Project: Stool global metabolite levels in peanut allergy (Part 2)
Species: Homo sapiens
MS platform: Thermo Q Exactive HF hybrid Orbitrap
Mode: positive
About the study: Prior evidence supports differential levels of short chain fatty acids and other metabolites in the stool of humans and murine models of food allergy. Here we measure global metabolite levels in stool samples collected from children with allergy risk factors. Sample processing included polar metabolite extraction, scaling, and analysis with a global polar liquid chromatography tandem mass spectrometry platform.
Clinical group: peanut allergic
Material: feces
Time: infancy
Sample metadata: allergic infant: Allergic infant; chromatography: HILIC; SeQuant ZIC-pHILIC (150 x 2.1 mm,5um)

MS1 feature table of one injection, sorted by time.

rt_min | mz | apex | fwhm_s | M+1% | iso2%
9.36 | 337.159 | 5.3e5 | 20 | - | -
9.36 | 175.108 | 4.5e5 | 15 | - | -
9.36 | 447.214 | 3.7e5 | 59 | - | -
9.36 | 278.122 | 3.7e5 | 29 | - | -
9.36 | 279.100 | 2.8e5 | 16 | - | -
9.36 | 228.033 | 2.5e5 | 13 | - | -
9.36 | 182.093 | 2.1e5 | 7 | - | -
9.36 | 199.071 | 2.1e5 | 13 | - | -
9.36 | 163.133 | 1.9e5 | 7 | - | -
9.36 | 188.092 | 1.9e5 | 8 | - | -
9.36 | 507.241 | 1.9e5 | 7 | - | -
9.36 | 285.154 | 1.5e5 | 21 | - | -
9.36 | 211.128 | 1.5e5 | 7 | - | -
9.36 | 237.147 | 1.5e5 | 11 | - | -
9.36 | 320.132 | 1.3e5 | 17 | - | -
9.36 | 232.136 | 1.3e5 | 10 | - | -
9.36 | 230.102 | 1.3e5 | 13 | - | -
9.38 | 116.084 | 4.0e5 | 17 | - | -
9.38 | 116.368 | 3.3e5 | 18 | - | -
9.38 | 248.112 | 3.1e5 | 18 | - | -
9.38 | 162.077 | 3.1e5 | 8 | - | -
9.38 | 122.109 | 2.5e5 | 7 | - | -
9.38 | 173.056 | 2.3e5 | 7 | - | -
9.38 | 234.135 | 1.6e5 | 8 | - | -
9.38 | 125.060 | 1.4e5 | 8 | - | -
9.40 | 224.091 | 7.2e5 | 25 | 20 | -
9.40 | 115.774 | 4.7e5 | 21 | 15 | -
9.40 | 116.026 | 4.1e5 | 16 | - | -
9.40 | 232.119 | 3.2e5 | 23 | - | -
9.40 | 228.031 | 2.4e5 | 11 | - | -
9.40 | 121.088 | 2.2e5 | 10 | - | -
9.40 | 139.018 | 1.9e5 | 6 | - | -
9.40 | 327.160 | 1.7e5 | 9 | 33 | -
9.40 | 116.037 | 1.4e5 | 7 | - | -
9.40 | 115.981 | 1.4e5 | 18 | - | -
9.40 | 298.114 | 1.4e5 | 15 | - | -
9.40 | 116.040 | 1.3e5 | 15 | - | -
9.42 | 300.340 | 6.1e5 | 4 | - | -
9.42 | 115.775 | 3.1e5 | 17 | 22 | -
9.42 | 203.073 | 2.1e5 | 9 | - | -
9.42 | 84.081 | 1.7e5 | 6 | - | -
9.45 | 184.061 | 4.6e5 | 6 | - | -
9.45 | 75.076 | 3.6e5 | 15 | - | -
9.45 | 122.060 | 3.0e5 | 18 | - | -
9.45 | 220.117 | 2.9e5 | 19 | - | -
9.45 | 122.109 | 2.7e5 | 21 | - | -
9.45 | 242.157 | 2.5e5 | 19 | - | -
9.45 | 147.044 | 2.5e5 | 12 | - | -
9.45 | 327.156 | 2.3e5 | 21 | 24 | -
9.45 | 115.797 | 2.3e5 | 12 | - | -
9.45 | 237.149 | 1.9e5 | 9 | - | -
9.45 | 121.088 | 1.8e5 | 11 | - | -
9.45 | 116.346 | 1.8e5 | 13 | - | -
9.45 | 180.160 | 1.6e5 | 8 | - | -
9.45 | 314.135 | 1.5e5 | 15 | - | -
9.45 | 180.582 | 1.4e5 | 17 | - | -
9.48 | 157.061 | 3.9e5 | 10 | - | -
9.48 | 211.104 | 2.5e5 | 15 | - | -
9.48 | 240.135 | 2.5e5 | 19 | - | -
9.48 | 141.066 | 2.4e5 | 13 | - | -
9.48 | 115.051 | 2.3e5 | 13 | - | -
9.48 | 288.109 | 1.9e5 | 20 | - | -
9.48 | 286.090 | 1.5e5 | 23 | - | -
9.50 | 300.109 | 6.1e5 | 11 | 20 | -
9.50 | 337.162 | 5.3e5 | 15 | - | -
9.50 | 211.106 | 4.5e5 | 12 | - | -
9.50 | 270.096 | 4.1e5 | 27 | 10 | -
9.50 | 204.143 | 3.6e5 | 18 | - | -
9.50 | 232.117 | 3.4e5 | 18 | - | -
9.50 | 173.056 | 2.7e5 | 10 | - | -
9.50 | 142.087 | 2.5e5 | 8 | - | -
9.50 | 139.018 | 2.5e5 | 10 | - | -
9.50 | 240.133 | 2.2e5 | 13 | - | -
9.50 | 258.099 | 2.1e5 | 26 | - | -
9.50 | 126.092 | 1.8e5 | 8 | - | -
9.50 | 81.054 | 1.8e5 | 8 | - | -
9.50 | 123.041 | 1.8e5 | 19 | - | -
9.50 | 213.124 | 1.7e5 | 15 | - | -
9.50 | 324.130 | 1.7e5 | 19 | - | -
9.50 | 158.056 | 1.7e5 | 8 | - | -
9.50 | 198.197 | 1.5e5 | 16 | - | -
9.50 | 485.244 | 1.4e5 | 15 | - | -
9.50 | 288.118 | 1.3e5 | 15 | - | -
9.50 | 144.066 | 1.3e5 | 28 | - | -
9.53 | 300.106 | 4.8e5 | 13 | 25 | -
9.53 | 270.098 | 4.3e5 | 25 | 10 | -
9.53 | 342.141 | 4.2e5 | 39 | - | -
9.53 | 305.136 | 4.0e5 | 20 | - | -
9.53 | 218.049 | 3.1e5 | 19 | - | -
9.53 | 134.081 | 2.2e5 | 7 | - | -
9.53 | 84.081 | 2.1e5 | 12 | - | -
9.53 | 196.061 | 2.0e5 | 12 | - | -
9.53 | 213.123 | 2.0e5 | 19 | - | -
9.53 | 218.114 | 1.7e5 | 8 | - | -
9.53 | 194.045 | 1.6e5 | 13 | - | -
9.53 | 259.093 | 1.5e5 | 13 | - | -
9.53 | 301.151 | 1.4e5 | 12 | - | -
9.53 | 324.127 | 1.4e5 | 28 | - | -
9.53 | 300.345 | 1.3e5 | 10 | - | -
9.53 | 409.170 | 1.3e5 | 5 | - | -
9.53 | 325.139 | 1.2e5 | 12 | - | -
9.56 | 116.050 | 9.0e5 | 8 | - | -
9.56 | 182.125 | 7.3e5 | 19 | 7 | -
9.56 | 218.048 | 4.1e5 | 16 | - | -
9.56 | 305.133 | 4.0e5 | 19 | - | -
9.56 | 347.093 | 3.1e5 | 33 | - | -
9.56 | 407.168 | 2.8e5 | 10 | - | -
9.56 | 218.140 | 2.7e5 | 10 | - | -
9.56 | 327.115 | 2.5e5 | 16 | - | -
9.56 | 375.141 | 2.1e5 | 21 | - | -
9.56 | 266.125 | 1.8e5 | 14 | - | -
9.56 | 306.117 | 1.8e5 | 26 | - | -
9.56 | 234.133 | 1.7e5 | 26 | - | -
9.56 | 158.128 | 1.4e5 | 12 | - | -
9.56 | 121.065 | 1.3e5 | 13 | - | -
9.56 | 296.133 | 1.3e5 | 8 | - | -
9.56 | 156.066 | 1.3e5 | 17 | - | -
9.59 | 119.050 | 8.8e5 | 13 | - | -
9.59 | 178.108 | 3.5e5 | 23 | - | -
9.59 | 157.098 | 3.3e5 | 13 | - | -
9.59 | 318.128 | 3.1e5 | 17 | - | -
9.59 | 347.097 | 2.7e5 | 32 | - | -
9.59 | 407.164 | 2.5e5 | 19 | - | -
9.59 | 266.122 | 2.3e5 | 14 | - | -
9.59 | 95.050 | 2.0e5 | 13 | - | -
9.59 | 173.056 | 2.0e5 | 7 | - | -
9.59 | 231.171 | 1.8e5 | 19 | - | -
9.59 | 133.106 | 1.7e5 | 10 | - | -
9.59 | 187.109 | 1.3e5 | 18 | - | -
9.59 | 145.100 | 1.3e5 | 7 | - | -
9.61 | 349.112 | 4.8e5 | 49 | - | -
9.61 | 91.055 | 4.1e5 | 15 | - | -
9.61 | 318.131 | 4.0e5 | 16 | - | -
9.61 | 272.112 | 3.7e5 | 23 | - | -
9.61 | 375.138 | 2.7e5 | 21 | - | -
9.61 | 310.151 | 2.3e5 | 20 | - | -
9.61 | 218.138 | 1.6e5 | 16 | - | -
9.61 | 289.139 | 1.6e5 | 16 | - | -
9.61 | 327.118 | 1.6e5 | 13 | - | -
9.61 | 118.066 | 1.6e5 | 16 | - | -
9.61 | 103.124 | 1.4e5 | 20 | - | -
9.61 | 250.127 | 1.4e5 | 14 | - | -
9.61 | 225.087 | 1.3e5 | 11 | - | -
9.64 | 147.045 | 5.5e5 | 14 | - | -
9.64 | 142.087 | 5.4e5 | 24 | - | -
9.64 | 349.109 | 5.2e5 | 31 | - | -
9.64 | 473.179 | 4.6e5 | 17 | 26 | -
9.64 | 213.098 | 2.3e5 | 24 | - | -
9.64 | 158.082 | 2.0e5 | 32 | - | -
9.64 | 259.128 | 2.0e5 | 14 | - | -
9.64 | 306.120 | 1.9e5 | 11 | - | -
9.64 | 292.101 | 1.6e5 | 15 | - | -
9.64 | 181.499 | 1.6e5 | 15 | - | -
9.64 | 288.106 | 1.5e5 | 33 | - | -
9.64 | 191.105 | 1.4e5 | 8 | - | -
9.64 | 428.140 | 1.3e5 | 18 | - | -
9.64 | 180.087 | 1.3e5 | 11 | - | -
9.64 | 219.134 | 1.2e5 | 13 | - | -
9.67 | 256.081 | 7.0e5 | 18 | 14 | -
9.67 | 182.127 | 6.8e5 | 16 | - | -
9.67 | 254.104 | 5.2e5 | 21 | 16 | -
9.67 | 473.174 | 4.3e5 | 17 | 28 | -
9.67 | 403.173 | 3.2e5 | 17 | 30 | -
9.67 | 245.187 | 2.5e5 | 16 | - | -
9.67 | 144.983 | 2.5e5 | 19 | - | -
9.67 | 74.097 | 1.9e5 | 25 | - | -
9.67 | 258.096 | 1.8e5 | 24 | - | -
9.67 | 270.117 | 1.6e5 | 17 | - | -
9.67 | 371.159 | 1.3e5 | 8 | - | -
9.67 | 247.165 | 1.3e5 | 9 | - | -
9.67 | 259.130 | 1.3e5 | 20 | - | -
9.67 | 226.070 | 1.3e5 | 22 | - | -
9.67 | 157.098 | 1.3e5 | 8 | - | -
9.67 | 180.160 | 1.2e5 | 18 | - | -
9.69 | 256.083 | 7.8e5 | 17 | 13 | -
9.69 | 157.061 | 3.4e5 | 26 | - | -
9.69 | 169.098 | 3.3e5 | 47 | - | -
9.69 | 310.148 | 2.5e5 | 33 | - | -
9.69 | 231.169 | 2.1e5 | 14 | - | -
9.69 | 286.127 | 2.0e5 | 13 | - | -
9.69 | 188.092 | 1.6e5 | 21 | - | -
9.69 | 245.185 | 1.6e5 | 15 | - | -
9.69 | 168.066 | 1.5e5 | 11 | - | -
9.72 | 198.088 | 5.2e5 | 16 | - | -
9.72 | 214.120 | 4.6e5 | 13 | - | -
9.72 | 254.101 | 4.5e5 | 24 | - | -
9.72 | 171.113 | 4.4e5 | 17 | - | -
9.72 | 272.114 | 4.3e5 | 22 | - | -
9.72 | 256.092 | 3.7e5 | 10 | - | -
9.72 | 403.169 | 3.4e5 | 24 | 28 | -
9.72 | 241.081 | 3.2e5 | 19 | - | -
9.72 | 226.081 | 2.9e5 | 12 | - | -
9.72 | 238.070 | 2.6e5 | 17 | - | -
9.72 | 245.112 | 2.5e5 | 24 | - | -
9.72 | 130.050 | 2.1e5 | 18 | - | -
9.72 | 214.070 | 1.9e5 | 14 | - | -
9.72 | 315.087 | 1.9e5 | 17 | - | -
9.72 | 396.131 | 1.7e5 | 9 | - | -
9.72 | 236.112 | 1.7e5 | 16 | - | -
9.72 | 264.143 | 1.6e5 | 12 | - | -
9.72 | 205.083 | 1.4e5 | 14 | - | -
9.72 | 286.130 | 1.4e5 | 15 | - | -
9.74 | 275.094 | 8.2e5 | 17 | 7 | -
9.74 | 86.097 | 4.3e5 | 37 | - | -
9.74 | 304.149 | 4.0e5 | 16 | 20 | -
9.74 | 342.138 | 3.7e5 | 48 | - | -
9.74 | 144.983 | 3.1e5 | 10 | - | -
9.74 | 289.152 | 3.1e5 | 12 | - | -
9.74 | 238.072 | 2.7e5 | 15 | - | -
9.74 | 261.146 | 2.4e5 | 14 | - | -
9.74 | 264.109 | 1.3e5 | 7 | - | -
9.74 | 396.127 | 1.3e5 | 17 | - | -
9.74 | 226.072 | 1.3e5 | 13 | - | -
9.77 | 220.118 | 6.3e5 | 18 | - | -
9.77 | 144.066 | 3.5e5 | 12 | - | -
9.77 | 289.149 | 3.1e5 | 13 | - | -
9.77 | 226.083 | 3.1e5 | 13 | - | -
9.77 | 256.094 | 3.0e5 | 13 | - | -
9.77 | 245.114 | 2.9e5 | 15 | - | -
9.77 | 210.077 | 2.0e5 | 7 | - | -
9.77 | 264.145 | 1.8e5 | 10 | - | -
9.77 | 465.167 | 1.5e5 | 13 | - | -
9.77 | 259.164 | 1.5e5 | 10 | - | -
9.77 | 275.122 | 1.4e5 | 19 | - | -
9.77 | 90.056 | 1.3e5 | 16 | - | -
9.77 | 267.099 | 1.3e5 | 10 | - | -
9.79 | 240.088 | 6.2e5 | 10 | - | -
9.79 | 173.093 | 5.5e5 | 19 | - | -
9.79 | 161.092 | 4.9e5 | 13 | - | -
9.79 | 344.157 | 4.9e5 | 34 | 13 | -
9.79 | 304.152 | 3.8e5 | 16 | 21 | -
9.79 | 238.093 | 3.7e5 | 13 | - | -
9.79 | 223.100 | 3.7e5 | 16 | 19 | -
9.79 | 88.076 | 3.2e5 | 14 | - | -
9.79 | 119.090 | 2.8e5 | 8 | - | -
9.79 | 149.056 | 2.6e5 | 10 | - | -
9.79 | 168.066 | 2.4e5 | 8 | - | -
9.79 | 231.099 | 2.2e5 | 14 | - | -
9.79 | 405.092 | 2.2e5 | 10 | - | -
9.79 | 262.127 | 1.9e5 | 23 | - | -
9.79 | 234.078 | 1.8e5 | 18 | - | -
9.79 | 264.107 | 1.4e5 | 15 | - | -
9.79 | 250.130 | 1.4e5 | 13 | - | -
9.79 | 259.167 | 1.4e5 | 13 | - | -
9.79 | 210.076 | 1.4e5 | 21 | - | -
9.81 | 344.154 | 5.1e5 | 43 | 13 | -
9.81 | 150.059 | 4.4e5 | 31 | - | -
9.81 | 241.083 | 3.7e5 | 16 | - | -
9.81 | 290.122 | 3.2e5 | 18 | - | -
9.81 | 218.113 | 2.1e5 | 27 | - | -
9.81 | 329.136 | 1.7e5 | 17 | - | -
9.81 | 241.117 | 1.6e5 | 19 | - | -
9.81 | 290.133 | 1.4e5 | 19 | - | -
9.81 | 272.126 | 1.3e5 | 10 | - | -
9.84 | 139.018 | 3.3e5 | 19 | - | -
9.84 | 238.091 | 2.6e5 | 14 | - | -
9.84 | 275.125 | 2.2e5 | 13 | - | -
9.84 | 405.088 | 2.2e5 | 13 | - | -
9.84 | 123.041 | 1.9e5 | 14 | - | -
9.84 | 329.133 | 1.8e5 | 13 | - | -
9.84 | 223.109 | 1.7e5 | 13 | - | -
9.86 | 160.061 | 8.8e5 | 10 | - | -
9.86 | 240.086 | 6.5e5 | 11 | - | -
9.86 | 199.083 | 4.2e5 | 9 | - | -
9.86 | 290.125 | 3.4e5 | 21 | - | -
9.86 | 166.087 | 3.1e5 | 11 | - | -
9.86 | 210.098 | 2.2e5 | 8 | - | -
9.86 | 260.198 | 2.0e5 | 13 | - | -
9.86 | 234.076 | 1.8e5 | 10 | - | -
9.86 | 317.217 | 1.8e5 | 13 | - | -
9.86 | 245.082 | 1.6e5 | 6 | - | -
9.86 | 96.045 | 1.5e5 | 17 | - | -
9.88 | 300.344 | 4.5e5 | 12 | - | -
9.88 | 351.128 | 4.0e5 | 15 | - | -
9.88 | 351.124 | 3.7e5 | 24 | - | -
9.88 | 247.057 | 3.7e5 | 14 | - | -
9.88 | 231.135 | 2.6e5 | 12 | - | -
9.88 | 391.121 | 2.0e5 | 14 | - | -
9.88 | 146.161 | 1.9e5 | 8 | - | -
9.88 | 317.220 | 1.7e5 | 18 | - | -
9.88 | 290.136 | 1.6e5 | 10 | - | -
9.88 | 145.827 | 1.5e5 | 10 | - | -
9.91 | 190.071 | 6.1e5 | 8 | - | -
9.91 | 386.167 | 4.8e5 | 25 | - | -
9.91 | 247.059 | 3.5e5 | 14 | - | -
9.91 | 130.087 | 2.8e5 | 6 | - | -
9.91 | 217.119 | 2.1e5 | 13 | - | -
9.91 | 318.165 | 2.1e5 | 8 | - | -
9.91 | 143.045 | 2.0e5 | 4 | - | -
9.93 | 146.088 | 8.5e5 | 11 | - | -
9.93 | 148.042 | 8.1e5 | 18 | - | -
9.93 | 386.164 | 5.4e5 | 23 | - | -
9.96 | 146.537 | 7.7e5 | 17 | - | -
9.96 | 145.700 | 6.9e5 | 16 | - | -
9.96 | 406.134 | 5.0e5 | 20 | - | -
9.96 | 328.115 | 4.2e5 | 17 | - | -
9.96 | 220.081 | 3.7e5 | 11 | - | -
9.96 | 159.113 | 3.2e5 | 14 | - | -
9.96 | 77.941 | 2.2e5 | 12 | - | -
9.96 | 112.076 | 2.0e5 | 11 | - | -
9.96 | 107.879 | 1.5e5 | 18 | - | -
9.99 | 145.731 | 6.3e5 | 17 | - | -
9.99 | 146.143 | 5.8e5 | 15 | - | -
9.99 | 146.506 | 5.3e5 | 14 | - | -
9.99 | 142.087 | 3.0e5 | 11 | - | -
9.99 | 146.059 | 1.7e5 | 13 | - | -
10.02 | 328.112 | 8.2e5 | 14 | - | -
10.02 | 147.153 | 6.6e5 | 17 | - | -
10.02 | 177.095 | 6.0e5 | 17 | - | -
10.02 | 406.130 | 6.0e5 | 20 | 14 | -
10.02 | 190.154 | 5.9e5 | 13 | - | -
10.02 | 220.083 | 5.1e5 | 15 | - | -
10.02 | 188.035 | 3.3e5 | 13 | - | -
10.02 | 308.132 | 3.2e5 | 42 | - | -
10.02 | 145.875 | 2.7e5 | 12 | - | -
10.02 | 96.225 | 1.3e5 | 15 | - | -
10.04 | 224.112 | 4.9e5 | 15 | - | -
10.04 | 144.103 | 4.2e5 | 16 | - | -
10.04 | 241.131 | 4.1e5 | 13 | - | -
10.04 | 188.036 | 3.9e5 | 9 | - | -
10.04 | 241.128 | 3.8e5 | 14 | - | -
10.04 | 152.128 | 3.5e5 | 13 | - | -
10.04 | 147.154 | 3.0e5 | 16 | - | -
10.04 | 123.041 | 2.4e5 | 16 | - | -
10.04 | 289.137 | 2.3e5 | 11 | - | -
10.04 | 146.361 | 2.0e5 | 16 | - | -
10.04 | 212.090 | 1.3e5 | 7 | - | -
10.06 | 191.105 | 2.7e5 | 9 | - | -
10.06 | 289.140 | 2.7e5 | 7 | - | -
10.06 | 203.052 | 2.6e5 | 21 | - | -
10.06 | 260.124 | 2.2e5 | 9 | - | -
10.06 | 145.827 | 1.8e5 | 16 | - | -
10.09 | 252.109 | 6.0e5 | 12 | - | -
10.09 | 214.082 | 5.2e5 | 12 | - | -
10.09 | 126.092 | 4.3e5 | 13 | - | -
10.09 | 384.152 | 4.0e5 | 22 | - | -
10.09 | 149.027 | 3.6e5 | 9 | - | -
10.09 | 163.133 | 3.1e5 | 32 | - | -
10.09 | 274.186 | 2.8e5 | 12 | - | -
10.09 | 158.093 | 2.8e5 | 11 | - | -
10.09 | 70.066 | 2.2e5 | 10 | - | -
10.09 | 145.875 | 2.0e5 | 5 | - | -
10.09 | 223.107 | 1.8e5 | 20 | - | -
10.09 | 107.876 | 1.7e5 | 18 | - | -
10.09 | 146.164 | 1.4e5 | 9 | - | -
10.12 | 144.102 | 4.5e5 | 14 | - | -
10.12 | 190.156 | 3.6e5 | 12 | - | -
10.12 | 197.090 | 3.2e5 | 11 | - | -
10.12 | 128.071 | 2.2e5 | 27 | - | -
10.12 | 232.149 | 2.2e5 | 17 | - | -
10.12 | 236.112 | 2.1e5 | 15 | - | -
10.12 | 98.097 | 1.9e5 | 11 | - | -
10.12 | 278.123 | 1.7e5 | 9 | - | -
10.12 | 138.055 | 1.7e5 | 17 | - | -
10.12 | 311.123 | 1.6e5 | 9 | - | -
10.14 | 252.107 | 6.0e5 | 17 | - | -
10.14 | 203.053 | 5.3e5 | 11 | - | -
10.14 | 384.148 | 3.9e5 | 24 | - | -
10.14 | 163.061 | 3.6e5 | 11 | - | -
10.14 | 308.135 | 3.6e5 | 12 | - | -
10.14 | 256.119 | 3.4e5 | 18 | - | -
10.14 | 256.117 | 3.3e5 | 19 | - | -
10.14 | 271.091 | 2.7e5 | 25 | - | -
10.14 | 164.067 | 2.3e5 | 48 | - | -
10.14 | 198.098 | 2.1e5 | 11 | - | -
10.14 | 117.055 | 2.0e5 | 5 | - | -
10.14 | 218.115 | 1.7e5 | 10 | - | -
10.14 | 172.067 | 1.6e5 | 11 | - | -
10.14 | 146.096 | 1.6e5 | 8 | - | -
10.14 | 175.066 | 1.5e5 | 9 | - | -
10.14 | 303.154 | 1.4e5 | 15 | - | -
10.14 | 304.101 | 1.3e5 | 22 | - | -
10.17 | 130.159 | 5.0e5 | 10 | - | -
10.17 | 147.023 | 4.5e5 | 16 | - | -
10.17 | 214.083 | 4.2e5 | 11 | - | -
10.17 | 246.107 | 3.5e5 | 11 | - | -
10.17 | 220.119 | 3.3e5 | 11 | - | -
10.17 | 286.127 | 2.7e5 | 9 | - | -
10.17 | 282.120 | 2.5e5 | 20 | - | -
10.17 | 216.087 | 2.1e5 | 21 | - | -
10.17 | 206.139 | 1.8e5 | 11 | - | -
10.17 | 204.139 | 1.5e5 | 12 | - | -
10.17 | 184.083 | 1.5e5 | 11 | - | -
10.20 | 114.092 | 4.4e5 | 17 | - | -
10.20 | 291.117 | 4.1e5 | 12 | - | -
10.20 | 291.120 | 3.4e5 | 12 | - | -
10.20 | 152.129 | 2.2e5 | 9 | - | -
10.20 | 274.189 | 2.2e5 | 12 | - | -
10.20 | 241.083 | 2.0e5 | 11 | - | -
10.20 | 281.148 | 2.0e5 | 16 | - | -
10.20 | 253.121 | 2.0e5 | 14 | - | -
10.20 | 275.125 | 1.7e5 | 8 | - | -
10.20 | 171.077 | 1.5e5 | 7 | - | -
10.20 | 239.067 | 1.4e5 | 9 | - | -
10.20 | 232.081 | 1.4e5 | 18 | - | -
10.20 | 276.107 | 1.3e5 | 14 | - | -
10.22 | 248.112 | 3.5e5 | 18 | 9 | -
10.22 | 271.094 | 3.0e5 | 21 | - | -
10.22 | 261.107 | 2.8e5 | 18 | - | -
10.22 | 158.082 | 2.7e5 | 22 | - | -
